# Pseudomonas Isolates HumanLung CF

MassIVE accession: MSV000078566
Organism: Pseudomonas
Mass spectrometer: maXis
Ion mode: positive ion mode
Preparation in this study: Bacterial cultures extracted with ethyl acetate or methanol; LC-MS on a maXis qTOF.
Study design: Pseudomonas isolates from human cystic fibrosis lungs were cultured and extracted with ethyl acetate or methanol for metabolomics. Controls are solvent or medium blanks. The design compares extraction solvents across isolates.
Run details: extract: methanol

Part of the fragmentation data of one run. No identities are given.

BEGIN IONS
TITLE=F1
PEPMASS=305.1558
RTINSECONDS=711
132.0025 5
163.1993 5
187.1625 4
231.0862 4
249.8225 6
294.9071 6
302.1329 4
303.1046 11
303.1426 4
305.1583 100
END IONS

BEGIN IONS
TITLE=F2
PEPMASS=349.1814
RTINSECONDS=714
107.0742 3
166.0839 3
179.0428 5
215.0886 4
218.1781 4
232.2185 4
274.2448 4
289.8580 3
347.1685 11
349.1826 100
END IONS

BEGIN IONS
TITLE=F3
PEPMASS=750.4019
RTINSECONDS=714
495.2666 13
663.4528 14
685.4349 97
686.4366 40
693.3432 11
709.3817 100
710.3823 46
711.3786 65
712.3813 25
713.3856 13
END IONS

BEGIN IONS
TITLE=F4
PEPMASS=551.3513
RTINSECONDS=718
184.1049 8
185.0808 8
227.2043 8
385.2346 9
467.2276 10
481.2616 13
548.3610 11
549.3390 11
549.5475 12
551.3551 100
END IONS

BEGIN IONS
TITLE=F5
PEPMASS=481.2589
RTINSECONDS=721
182.0829 9
209.0465 12
272.2554 8
342.3013 8
399.9580 9
441.2921 16
442.2853 9
479.2448 7
479.4016 15
481.2629 100
END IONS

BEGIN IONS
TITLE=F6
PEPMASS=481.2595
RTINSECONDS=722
165.0137 8
209.0417 8
227.1736 6
285.1751 6
304.9853 6
441.3141 7
442.2927 6
470.3751 7
479.4078 9
481.2595 100
END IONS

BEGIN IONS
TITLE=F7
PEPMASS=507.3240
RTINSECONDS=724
165.0160 8
251.1662 9
271.9786 9
437.2365 14
449.8052 9
459.2491 8
496.3068 9
504.5108 32
505.3724 8
507.3247 100
END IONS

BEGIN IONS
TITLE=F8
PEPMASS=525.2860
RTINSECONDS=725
101.0705 7
136.1117 8
311.2186 7
337.3507 8
441.2758 7
522.5514 10
522.6042 8
523.2844 12
523.6086 10
525.2913 100
END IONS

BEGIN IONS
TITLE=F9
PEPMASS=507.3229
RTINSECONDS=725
171.0665 10
177.1068 10
186.0909 9
200.9796 9
232.9007 9
287.1551 10
504.5118 18
505.3339 24
505.7844 10
507.3301 100
END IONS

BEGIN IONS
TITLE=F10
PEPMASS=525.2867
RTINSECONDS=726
153.0867 7
176.0256 8
189.0885 7
353.1954 7
479.4016 7
517.1503 9
522.6259 10
523.2997 8
523.6062 20
525.2876 100
END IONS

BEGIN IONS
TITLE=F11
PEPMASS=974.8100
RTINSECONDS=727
226.9505 59
309.1315 45
313.2067 44
314.2113 25
315.1036 100
315.2250 92
316.1065 16
702.8668 18
703.8674 16
771.8523 15
END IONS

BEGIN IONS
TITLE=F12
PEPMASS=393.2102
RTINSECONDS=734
246.3105 4
259.9142 4
283.2779 4
295.1847 5
295.9919 5
378.7367 4
389.4793 5
391.1935 5
391.2444 5
393.2090 100
END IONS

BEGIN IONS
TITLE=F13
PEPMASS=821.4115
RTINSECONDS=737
162.1279 10
163.1232 7
221.0807 5
253.1553 5
637.6478 5
685.4367 100
686.4371 58
687.4428 14
817.5034 5
817.5977 6
END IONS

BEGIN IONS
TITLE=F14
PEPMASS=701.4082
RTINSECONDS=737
158.9648 34
226.9520 70
395.2411 11
430.9117 78
432.9207 13
498.9024 17
552.4986 11
698.5084 10
699.0157 11
701.4049 100
END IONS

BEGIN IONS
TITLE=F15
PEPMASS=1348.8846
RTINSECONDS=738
265.9703 6
303.8969 5
633.1000 6
675.5972 5
685.4348 100
686.4391 48
687.4374 12
687.4970 6
1015.4458 5
1348.8864 14
END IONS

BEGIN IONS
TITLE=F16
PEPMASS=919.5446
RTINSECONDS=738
257.0999 100
257.1357 6
258.1054 9
259.0812 6
259.1109 7
260.1632 12
261.1317 23
270.9777 4
686.4344 6
853.7176 5
END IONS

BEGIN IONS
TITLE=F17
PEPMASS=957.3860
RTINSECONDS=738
158.9613 25
226.9524 100
227.9503 11
294.9394 57
297.2424 26
301.1259 27
685.4345 37
686.4520 21
687.4387 14
698.7906 12
END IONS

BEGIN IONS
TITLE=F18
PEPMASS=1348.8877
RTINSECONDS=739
240.0592 2
320.3391 2
685.4369 100
685.5355 2
686.4404 51
686.5443 3
687.4440 15
688.4452 3
703.4424 4
1348.8895 11
END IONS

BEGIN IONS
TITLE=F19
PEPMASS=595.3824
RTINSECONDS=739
271.1514 5
282.9404 5
311.2870 5
354.0470 5
402.9529 6
525.2860 8
526.2985 8
546.1855 5
592.3773 6
595.3838 100
END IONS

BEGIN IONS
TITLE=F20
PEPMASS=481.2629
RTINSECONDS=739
226.9535 9
297.0409 10
311.2210 10
316.8553 11
364.9453 9
397.1429 10
408.0371 9
441.3155 10
470.0793 10
481.2615 100
END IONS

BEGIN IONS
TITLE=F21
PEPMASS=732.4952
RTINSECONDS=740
495.2666 24
496.2654 8
551.3345 9
663.4547 20
664.4565 10
686.4398 11
687.4429 100
688.4457 34
689.4438 6
728.4606 8
END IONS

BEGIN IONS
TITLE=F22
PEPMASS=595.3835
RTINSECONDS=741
226.9516 9
245.1227 7
257.1348 7
351.1479 6
420.0977 6
525.2891 8
527.3056 7
593.4077 8
593.6122 6
595.3817 100
END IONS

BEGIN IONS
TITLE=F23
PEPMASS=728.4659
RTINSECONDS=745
685.4374 100
686.4399 50
687.4421 11
688.4464 2
728.4662 1
END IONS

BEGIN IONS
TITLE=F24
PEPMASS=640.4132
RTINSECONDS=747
158.9646 15
250.9916 15
272.1676 13
295.1882 14
367.0420 15
383.2534 13
553.2988 25
595.4053 15
606.6386 17
640.4131 100
END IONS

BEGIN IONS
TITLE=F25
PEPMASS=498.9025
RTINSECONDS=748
158.9689 16
166.9632 9
226.9524 100
294.9370 12
362.9236 20
430.9172 11
463.7668 9
495.5403 9
496.5499 10
497.2281 11
END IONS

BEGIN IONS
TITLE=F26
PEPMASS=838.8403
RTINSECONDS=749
158.9641 13
173.0779 100
226.9512 84
362.9235 39
430.9091 17
566.8909 35
634.8817 19
702.8611 12
771.4882 15
836.5071 11
END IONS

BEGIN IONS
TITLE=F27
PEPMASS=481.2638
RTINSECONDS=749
107.9665 5
349.9099 5
399.1623 5
419.0571 5
441.2969 8
442.3084 7
479.2021 5
479.3197 8
479.3572 6
481.2625 100
END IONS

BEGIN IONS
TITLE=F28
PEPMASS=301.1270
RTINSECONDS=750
100.0761 6
158.9554 6
160.1315 6
188.2290 6
191.0594 6
232.9780 7
238.0219 7
299.1517 6
299.3522 6
301.1265 100
END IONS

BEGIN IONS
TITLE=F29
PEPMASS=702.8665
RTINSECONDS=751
158.9632 24
226.9518 88
265.9621 14
294.9359 20
362.9276 21
430.9150 100
495.2623 14
498.8976 29
551.3243 13
566.8901 39
END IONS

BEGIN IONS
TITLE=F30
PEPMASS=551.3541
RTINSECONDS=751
186.1007 12
253.0603 10
270.2866 11
311.2940 10
425.2057 9
481.2595 23
510.3285 11
548.4714 15
549.3533 9
551.3539 100
END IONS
